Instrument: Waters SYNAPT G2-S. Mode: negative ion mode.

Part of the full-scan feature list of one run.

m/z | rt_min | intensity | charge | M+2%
333.058 | 0.65 | 5.3e3 | 1 | -
197.808 | 0.69 | 6.3e4 | 1 | 44
195.811 | 0.69 | 4.3e4 | - | -
245.043 | 0.69 | 1.9e4 | 1 | -
407.095 | 0.69 | 1.4e4 | 1 | -
300.048 | 0.69 | 5.0e3 | - | -
201.802 | 0.69 | 4.6e3 | - | -
162.839 | 0.71 | 3.2e4 | - | -
160.842 | 0.71 | 3.0e4 | - | -
164.836 | 0.71 | 8.5e3 | - | -
271.004 | 0.72 | 2.9e5 | 1 | 6
181.966 | 0.72 | 2.5e4 | - | -
564.995 | 0.72 | 1.9e4 | 1 | 18
214.049 | 0.72 | 1.8e4 | 1 | -
417.999 | 0.72 | 1.6e4 | 1 | -
580.969 | 0.72 | 1.5e4 | 1 | 26
727.964 | 0.72 | 1.1e4 | - | -
183.963 | 0.72 | 9.3e3 | - | -
711.991 | 0.72 | 8.0e3 | 1 | -
154.062 | 0.72 | 7.9e3 | - | -
152.996 | 0.72 | 5.4e3 | - | -
168.043 | 0.72 | 5.1e3 | - | -
433.974 | 0.72 | 4.5e3 | - | -
361.044 | 0.72 | 4.2e3 | - | -
475.957 | 0.72 | 4.2e3 | - | -
124.008 | 0.74 | 4.3e5 | 1 | 3
146.046 | 0.74 | 2.9e4 | 1 | -
286.978 | 0.74 | 2.2e4 | - | -
242.079 | 0.74 | 1.7e4 | 1 | -
79.957 | 0.74 | 1.7e4 | - | -
166.018 | 0.74 | 1.4e4 | - | -
195.051 | 0.74 | 1.1e4 | - | -
381.109 | 0.74 | 8.5e3 | - | -
102.056 | 0.74 | 7.8e3 | - | -
293.042 | 0.74 | 7.4e3 | - | -
256.050 | 0.74 | 7.1e3 | - | -
286.059 | 0.74 | 6.6e3 | - | -
145.062 | 0.74 | 6.2e3 | - | -
132.030 | 0.74 | 6.1e3 | - | -
743.938 | 0.74 | 4.7e3 | - | -
